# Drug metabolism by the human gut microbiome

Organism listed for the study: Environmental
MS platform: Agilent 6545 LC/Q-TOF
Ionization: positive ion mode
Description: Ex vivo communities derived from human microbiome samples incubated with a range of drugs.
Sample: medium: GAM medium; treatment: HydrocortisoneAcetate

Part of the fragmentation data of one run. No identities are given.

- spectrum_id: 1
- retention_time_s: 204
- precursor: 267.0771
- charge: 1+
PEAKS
107.052, 41
110.061, 4
122.986, 58
124.109, 12
124.944, 3
136.061, 100
137.069, 22
139.023, 13
144.047, 12
150.980, 8
151.125, 6
159.071, 17
169.100, 6
174.873, 20
176.055, 14
176.889, 10
187.994, 27
191.011, 13
197.018, 37
204.895, 24
204.915, 4
219.040, 24
258.269, 3

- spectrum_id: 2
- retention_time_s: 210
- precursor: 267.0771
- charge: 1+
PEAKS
108.056, 100
109.052, 38
109.073, 19
110.069, 13
110.950, 26
111.043, 28
116.048, 20
120.078, 24
121.074, 36
126.089, 24
130.062, 42
132.053, 38
135.094, 10
145.073, 34
148.062, 24
151.090, 47
153.073, 27
157.991, 28
174.872, 54
175.041, 10
176.056, 22
176.879, 51
177.067, 13
178.106, 35
186.025, 19
193.085, 53
198.932, 56
205.029, 33

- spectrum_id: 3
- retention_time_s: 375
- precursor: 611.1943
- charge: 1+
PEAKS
226.071, 12
253.094, 59
317.092, 100

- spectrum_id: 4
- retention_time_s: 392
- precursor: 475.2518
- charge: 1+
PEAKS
107.975, 5
120.082, 3
125.069, 3
130.065, 4
136.114, 4
153.139, 4
181.097, 17
181.134, 5
182.103, 5
199.147, 3
209.056, 3
209.126, 3
219.041, 3
220.049, 4
223.033, 3
227.064, 3
227.137, 12
229.096, 3
245.068, 2
247.078, 2
249.121, 100
265.083, 3
266.089, 2
267.043, 2
268.049, 3
269.076, 12
270.078, 3
273.063, 5

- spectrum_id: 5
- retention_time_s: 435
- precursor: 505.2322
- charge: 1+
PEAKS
249.091, 100
251.105, 2
267.101, 12
277.086, 2
295.096, 74

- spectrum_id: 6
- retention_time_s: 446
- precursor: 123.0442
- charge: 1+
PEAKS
104.671, 32
107.067, 100

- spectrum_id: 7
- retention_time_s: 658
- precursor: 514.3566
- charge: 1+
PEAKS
115.081, 29
127.120, 37
129.101, 58
131.048, 23
133.084, 100
146.058, 27
151.086, 22
157.117, 33
160.094, 20
173.128, 37
177.075, 26
181.095, 23
185.104, 38
188.118, 50
197.885, 20
201.138, 19
213.097, 27
231.046, 18
233.166, 21
238.874, 28
266.033, 37
268.016, 20
273.068, 46
290.159, 19
291.127, 76
350.200, 26
371.127, 21
496.284, 27

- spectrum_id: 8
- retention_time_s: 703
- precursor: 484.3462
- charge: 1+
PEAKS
115.074, 100
125.105, 9
138.052, 8
144.031, 16
151.092, 18
152.106, 7
155.064, 7
157.121, 34
180.136, 9
190.910, 17
199.071, 13
214.975, 7
215.003, 12
223.146, 7
224.089, 24
235.116, 14
237.007, 16
247.122, 9
247.954, 9
248.106, 11
306.793, 7
339.040, 11
365.752, 7
371.202, 11
374.109, 16
392.160, 21
438.151, 8
448.275, 16

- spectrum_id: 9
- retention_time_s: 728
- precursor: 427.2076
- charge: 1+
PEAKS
101.061, 100
102.067, 16
105.067, 87
109.040, 51
110.085, 13
117.066, 16
130.025, 35
131.068, 30
134.104, 92
171.088, 46
175.106, 26
183.051, 55
199.124, 31
204.163, 20
206.077, 40
219.842, 11
226.025, 72
249.110, 12
255.054, 25
261.219, 43
264.083, 48
288.762, 18
293.350, 20
319.071, 9
342.139, 75
344.293, 18
368.277, 11
417.146, 82

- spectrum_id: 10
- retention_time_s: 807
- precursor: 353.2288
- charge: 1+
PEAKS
109.034, 85
110.970, 64
111.981, 61
112.991, 66
118.066, 62
122.091, 33
130.062, 59
133.033, 35
148.084, 74
149.025, 54
152.046, 37
161.026, 75
166.065, 38
167.071, 45
176.144, 40
180.982, 48
183.069, 100
193.012, 36
196.073, 34
199.080, 53
200.111, 34
209.089, 74
219.173, 45
223.144, 62
253.246, 37
274.146, 33
317.181, 92
335.185, 55

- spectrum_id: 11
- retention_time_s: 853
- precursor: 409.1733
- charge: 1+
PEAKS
108.993, 31
109.075, 53
111.055, 82
118.918, 78
122.083, 74
135.113, 49
136.070, 55
136.927, 31
141.145, 100
153.125, 39
161.078, 32
169.091, 20
173.105, 15
181.142, 82
189.078, 15
194.188, 91
197.133, 27
201.073, 23
201.162, 49
209.079, 27
215.062, 32
225.099, 39
231.051, 31
236.002, 28
293.148, 72
295.002, 19
356.858, 20
363.301, 52

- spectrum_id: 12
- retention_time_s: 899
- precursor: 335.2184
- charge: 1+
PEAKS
104.998, 28
107.050, 40
120.078, 18
129.072, 11
132.946, 28
133.075, 96
137.094, 100
146.095, 91
149.131, 64
151.036, 59
154.022, 51
159.100, 26
161.051, 16
192.075, 63
202.143, 43
205.075, 75
205.129, 4
221.095, 35
223.136, 61
233.102, 23
237.166, 34
243.097, 28
264.066, 48
277.176, 11
317.109, 49

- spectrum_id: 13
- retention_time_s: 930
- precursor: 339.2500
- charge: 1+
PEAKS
112.111, 90
115.114, 8
123.042, 75
123.081, 37
126.126, 92
133.097, 76
134.092, 41
137.041, 26
138.082, 17
166.029, 77
166.155, 33
167.070, 40
168.141, 25
181.816, 34
187.056, 43
208.194, 46
227.113, 100
260.114, 56
274.196, 9
276.227, 94
276.262, 10
295.926, 20
302.071, 12
321.261, 59

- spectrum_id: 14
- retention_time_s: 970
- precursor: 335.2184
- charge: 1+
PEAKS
100.111, 76
130.100, 7
135.089, 76
138.077, 100
138.102, 11
161.060, 20
170.088, 49
181.048, 11
199.149, 6
209.082, 50
216.119, 14
243.726, 19
246.102, 59
249.012, 14
261.084, 88
296.319, 11
303.869, 13

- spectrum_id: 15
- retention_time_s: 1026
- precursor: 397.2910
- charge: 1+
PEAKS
107.083, 20
109.062, 5
117.066, 18
119.084, 100
128.047, 6
134.051, 4
207.202, 12
229.221, 34
268.009, 4
286.073, 12
309.945, 3
333.281, 7
379.298, 12

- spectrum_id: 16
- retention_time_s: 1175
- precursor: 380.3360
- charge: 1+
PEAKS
116.059, 70
119.047, 48
120.042, 62
129.068, 52
133.083, 100
176.092, 30
216.088, 19
221.150, 57
251.053, 12
287.776, 12
288.230, 11
298.316, 21
339.360, 7
366.031, 10
377.156, 20

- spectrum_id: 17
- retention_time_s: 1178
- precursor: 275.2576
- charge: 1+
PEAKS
100.050, 22
117.058, 22
144.837, 21
169.105, 64
175.102, 100
175.156, 5
204.850, 9

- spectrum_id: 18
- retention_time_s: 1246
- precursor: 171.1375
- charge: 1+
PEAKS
128.059, 100
156.210, 5
159.017, 13

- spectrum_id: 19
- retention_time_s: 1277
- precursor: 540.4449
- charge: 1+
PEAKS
100.075, 40
106.072, 51
107.084, 52
108.095, 8
109.101, 63
113.084, 20
131.104, 59
133.085, 100
138.052, 52
152.068, 51
162.973, 11
165.094, 21
177.114, 21
186.056, 23
196.117, 44
198.102, 12
201.029, 24
202.769, 9
209.084, 20
218.854, 16
221.099, 16
225.084, 56
231.035, 16
241.154, 33
415.797, 21
422.005, 10
461.299, 18
522.340, 29

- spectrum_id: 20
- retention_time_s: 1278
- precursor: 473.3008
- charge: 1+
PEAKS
113.099, 24
173.095, 21
183.071, 5
183.138, 100
193.965, 12
199.115, 2
207.102, 19
208.099, 36
214.805, 10
237.194, 15
275.270, 15
276.088, 14
289.117, 16
303.136, 35
419.937, 6

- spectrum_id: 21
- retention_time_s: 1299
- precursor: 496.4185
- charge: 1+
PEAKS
122.922, 13
133.087, 8
199.072, 100
226.096, 60
226.108, 16
285.784, 20
293.934, 14
298.310, 25
346.253, 15
478.332, 20

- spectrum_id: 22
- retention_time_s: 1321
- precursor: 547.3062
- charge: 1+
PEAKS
105.035, 12
107.084, 14
109.102, 41
159.079, 9
161.057, 10
173.115, 29
185.062, 14
187.075, 100
195.080, 17
197.056, 23
197.093, 11
198.071, 34
209.097, 21
211.111, 90
213.055, 26
213.092, 23
223.115, 12
235.108, 33
241.118, 20
247.107, 23
248.124, 10
252.114, 11
253.119, 11
255.046, 23
269.265, 17
287.032, 14
381.275, 13
451.207, 10

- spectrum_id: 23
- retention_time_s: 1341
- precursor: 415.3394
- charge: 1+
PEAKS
109.054, 62
123.116, 100
126.974, 11
128.867, 23
297.266, 28
329.342, 11
374.189, 24

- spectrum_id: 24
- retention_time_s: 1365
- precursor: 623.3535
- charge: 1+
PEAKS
109.102, 20
123.116, 29
127.033, 17
133.027, 25
138.036, 38
143.033, 17
147.044, 16
155.033, 37
157.084, 33
159.040, 16
173.022, 100
197.132, 24
199.071, 31
207.172, 17
209.133, 24
219.111, 22
229.085, 36
229.154, 45
240.074, 25
247.107, 44
279.134, 18
293.176, 24
297.037, 20
299.053, 31
322.181, 16
335.095, 27
557.737, 19
569.396, 18

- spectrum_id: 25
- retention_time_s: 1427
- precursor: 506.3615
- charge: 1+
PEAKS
105.067, 7
133.027, 11
181.062, 14
189.036, 18
194.076, 5
198.051, 18
207.078, 3
209.094, 10
210.263, 5
222.057, 8
223.073, 100
223.105, 27
224.880, 3
225.094, 5
237.088, 25
251.104, 13
252.101, 9
264.113, 9
265.118, 4
266.730, 4
271.948, 8
277.118, 6
291.167, 5
294.149, 5
325.735, 7
447.315, 4
464.348, 45
496.805, 6

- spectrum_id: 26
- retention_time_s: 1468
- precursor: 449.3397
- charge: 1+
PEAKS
105.031, 66
128.081, 52
135.113, 87
147.046, 32
157.061, 48
157.098, 24
159.077, 62
161.057, 26
166.078, 25
171.043, 76
181.063, 34
181.096, 59
183.079, 47
187.075, 55
192.093, 51
193.097, 84
194.067, 22
195.075, 55
206.070, 31
210.069, 51
211.072, 67
213.087, 53
221.092, 52
223.106, 41
225.095, 33
226.087, 49
235.115, 85
238.093, 100

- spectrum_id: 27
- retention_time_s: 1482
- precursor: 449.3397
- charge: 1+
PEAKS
105.030, 55
133.030, 18
141.069, 41
157.063, 23
157.098, 40
165.067, 31
166.077, 65
167.077, 36
169.067, 67
171.079, 100
179.088, 71
187.038, 50
187.072, 70
193.101, 34
193.907, 12
194.072, 51
197.098, 65
207.117, 89
208.089, 20
209.090, 49
211.112, 73
212.078, 51
221.094, 41
222.097, 23
225.048, 28
225.092, 47
227.108, 15
253.123, 51

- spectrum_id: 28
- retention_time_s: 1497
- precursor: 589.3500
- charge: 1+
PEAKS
101.025, 14
113.027, 5
122.899, 5
150.980, 4
155.033, 100
155.087, 11
197.061, 22
197.092, 10
209.095, 19
211.074, 22
212.077, 11
223.073, 15
224.084, 9
225.089, 21
225.147, 3
226.093, 16
235.808, 3
251.103, 9
261.123, 9
307.055, 8
311.050, 3
333.808, 6
348.113, 3
362.108, 8
363.117, 10
433.336, 10
461.344, 6
512.812, 4
